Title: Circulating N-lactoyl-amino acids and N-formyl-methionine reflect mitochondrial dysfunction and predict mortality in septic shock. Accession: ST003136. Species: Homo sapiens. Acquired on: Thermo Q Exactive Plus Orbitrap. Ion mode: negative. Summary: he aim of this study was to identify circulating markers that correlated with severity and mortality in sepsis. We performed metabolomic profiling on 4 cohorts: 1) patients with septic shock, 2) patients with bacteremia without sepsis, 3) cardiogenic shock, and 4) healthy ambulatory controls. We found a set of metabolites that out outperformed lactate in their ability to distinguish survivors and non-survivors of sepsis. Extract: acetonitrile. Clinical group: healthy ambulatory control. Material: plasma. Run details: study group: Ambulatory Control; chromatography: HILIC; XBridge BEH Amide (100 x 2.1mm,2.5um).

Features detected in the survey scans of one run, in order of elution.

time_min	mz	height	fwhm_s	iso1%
6.55	394.005	5.7e4	5	-
6.55	374.815	5.2e4	6	-
6.55	686.667	5.1e4	5	-
6.55	396.796	4.9e4	6	-
6.55	262.869	4.8e4	6	-
6.57	190.036	2.2e5	27	-
6.57	402.805	2.1e5	6	-
6.57	544.736	1.2e5	6	-
6.57	484.808	1.1e5	6	-
6.57	276.847	7.9e4	6	-
6.57	382.869	7.7e4	6	-
6.57	143.915	7.6e4	11	-
6.57	288.950	7.2e4	7	-
6.57	100.004	7.1e4	18	-
6.57	560.710	6.5e4	4	-
6.57	114.934	6.1e4	9	-
6.57	418.779	6.1e4	6	-
6.57	200.986	5.9e4	7	-
6.57	227.104	5.5e4	7	-
6.57	360.837	4.6e4	5	-
6.59	116.929	7.2e5	21	-
6.59	240.938	2.3e5	9	-
6.59	322.941	1.6e5	9	-
6.59	195.906	1.2e5	6	-
6.59	240.007	9.5e4	6	-
6.59	210.972	8.8e4	9	-
6.59	424.880	8.2e4	6	-
6.59	306.910	7.4e4	9	-
6.59	298.922	6.3e4	9	-
6.59	99.926	4.6e4	10	-
6.59	476.966	4.2e4	7	-
6.59	92.043	3.6e4	10	-
6.59	338.914	3.6e4	9	-
6.62	107.046	2.2e5	5	-
6.62	118.051	1.2e5	5	-
6.62	118.918	6.3e4	15	-
6.62	134.895	4.1e4	7	-
6.62	256.912	3.4e4	7	-
6.64	195.051	6.6e5	5	-
6.64	175.025	6.6e5	6	-
6.64	93.010	1.2e5	21	-
6.66	373.010	1.3e5	5	-
6.68	160.025	1.4e5	14	-
6.68	112.938	1.2e5	9	-
6.70	145.540	5.5e5	6	-
6.70	292.100	4.5e5	7	-
6.70	347.003	4.3e5	20	-
6.70	114.056	4.1e5	8	-
6.70	86.025	3.8e5	6	-
6.70	203.067	2.3e5	12	-
6.70	201.088	2.0e5	7	-
6.70	101.048	1.5e5	8	-
6.70	157.123	1.4e5	338	-
6.70	72.993	1.3e5	18	-
6.70	100.040	1.2e5	8	-
6.70	157.062	1.1e5	9	-
6.70	146.025	1.0e5	329	-
6.72	681.049	6.8e5	8	14
6.72	143.082	6.8e5	7	-
6.72	203.104	5.9e5	6	-
6.72	989.105	5.6e5	6	-
6.72	496.045	5.5e5	3	-
6.72	157.098	5.2e5	6	-
6.72	82.259	4.8e5	7	-
6.72	166.510	4.5e5	7	-
6.72	77.298	4.2e5	6	-
6.72	174.041	3.7e5	7	-
6.72	244.001	3.5e5	7	-
6.72	337.021	3.5e5	7	-
6.72	311.019	3.5e5	6	-
6.72	292.251	3.4e5	6	-
6.72	663.061	3.4e5	5	-
6.72	169.977	3.0e5	6	-
6.72	340.523	2.4e5	5	-
6.72	348.999	2.2e5	16	-
6.72	73.023	2.1e5	7	-
6.72	625.114	1.9e5	8	-
6.72	73.232	1.9e5	6	-
6.72	173.057	1.8e5	7	-
6.72	87.032	1.6e5	7	-
6.72	973.139	1.6e5	8	-
6.72	102.020	1.5e5	8	-
6.72	129.056	1.5e5	41	-
6.72	171.078	1.5e5	6	-
6.72	129.067	1.1e5	9	-
6.72	116.035	1.0e5	14	-
6.72	103.022	8.5e4	12	-
6.73	168.006	5.2e5	6	-
6.73	697.016	4.5e5	5	-
6.73	369.060	4.4e5	7	-
6.73	284.033	4.0e5	6	-
6.73	269.009	2.7e5	7	-
6.73	426.997	2.2e5	8	-
6.75	291.028	7.2e5	10	-
6.75	505.040	4.9e5	6	-
6.75	329.232	3.5e5	5	-
6.75	366.986	2.9e5	10	-
6.75	163.988	2.6e5	6	-
6.75	291.923	2.1e5	3	-
6.77	92.035	6.0e5	19	-
6.77	403.100	3.4e5	9	-
6.77	391.009	2.3e5	10	-
6.77	217.003	9.8e4	8	-
6.79	87.009	6.4e5	5	-
6.79	397.079	3.6e5	8	-
6.79	205.035	3.4e5	15	-
6.79	165.040	2.6e5	64	-
6.79	91.030	1.9e5	38	-
6.79	636.085	5.6e4	5	-
6.81	307.078	4.9e5	7	-
6.81	85.030	4.8e5	5	-
6.81	209.030	2.4e5	9	-
6.81	272.071	1.2e5	8	-
6.81	703.033	1.2e5	7	-
6.81	191.049	1.0e5	10	-
6.81	191.057	8.7e4	6	-
6.81	175.072	6.2e4	37	-
6.81	199.170	4.4e4	305	-
6.81	389.062	4.4e4	6	-
6.81	149.055	4.2e4	12	-
6.81	106.059	4.2e4	10	-
6.83	129.019	6.9e5	19	7
6.83	293.997	1.9e5	8	-
6.83	217.016	8.5e4	8	-
6.83	372.971	7.2e4	6	-
6.83	221.067	7.0e4	145	-
6.83	725.015	5.8e4	10	-
6.83	521.057	4.7e4	7	-
6.83	285.989	4.4e4	30	-
6.83	519.039	4.3e4	6	-
6.83	141.071	4.1e4	22	-
6.85	294.993	7.3e5	8	-
6.85	433.015	4.1e5	12	12
6.85	665.085	1.6e5	9	-
6.85	305.063	1.2e5	5	-
6.85	115.076	1.2e5	301	-
6.85	74.025	1.0e5	239	-
6.85	627.139	9.9e4	10	-
6.85	687.067	9.1e4	10	33
6.85	649.120	6.0e4	10	-
6.85	134.018	5.2e4	30	-
6.85	102.056	3.6e4	59	-
6.85	215.993	3.1e4	8	-
6.87	335.047	4.7e5	24	14
6.87	85.030	4.4e5	9	-
6.87	449.153	2.7e5	6	-
6.87	215.010	1.2e5	299	-
6.87	122.025	1.1e5	218	-
6.87	90.019	8.7e4	372	-
6.87	224.072	5.0e4	5	-
6.87	100.010	3.3e4	55	-
6.87	116.983	3.1e4	10	-
6.89	147.030	3.5e5	62	-
6.89	357.029	2.7e5	21	-
6.89	91.030	2.2e5	122	-
6.89	191.006	1.1e5	5	-
6.89	143.021	1.0e5	23	-
6.89	190.990	9.6e4	5	-
6.89	448.990	9.4e4	18	-
6.89	117.016	9.0e4	33	-
6.89	127.001	8.5e4	71	-
6.89	407.090	6.5e4	7	-
6.89	141.023	5.9e4	29	-
6.89	709.049	5.6e4	13	-
6.89	255.060	4.4e4	23	-
6.89	280.043	4.2e4	10	-
6.89	747.005	3.7e4	7	-
6.89	671.102	3.1e4	10	-
6.89	162.049	3.0e4	31	-
6.91	78.959	2.0e5	10	-
6.91	344.004	1.6e5	23	-
6.91	115.004	1.2e5	47	-
6.91	515.018	1.1e5	15	-
6.91	126.017	8.6e4	271	-
6.91	213.002	8.3e4	71	-
6.91	146.046	7.6e4	44	-
6.91	401.069	6.7e4	7	-
6.91	261.073	5.1e4	10	-
6.91	273.942	3.7e4	7	-
6.91	555.011	3.3e4	11	-
6.91	166.015	3.0e4	24	-
6.93	344.998	6.4e5	28	19
6.93	439.032	1.0e5	32	-
6.93	373.003	8.2e4	25	-
6.93	335.157	7.0e4	6	-
6.93	455.007	6.9e4	44	-
6.93	341.177	6.6e4	6	-
6.93	118.942	6.6e4	43	-
6.93	129.092	5.5e4	304	-
6.93	80.012	4.9e4	49	-
6.93	105.047	4.8e4	449	-
6.93	731.031	4.4e4	10	-
6.93	143.035	4.3e4	109	-
6.93	137.996	3.5e4	36	-
6.95	141.011	6.2e4	30	-
6.95	521.035	4.6e4	36	-
6.95	503.162	4.4e4	7	-
6.95	344.017	3.7e4	11	-
6.95	563.183	3.5e4	7	-
6.97	342.000	3.6e5	26	-
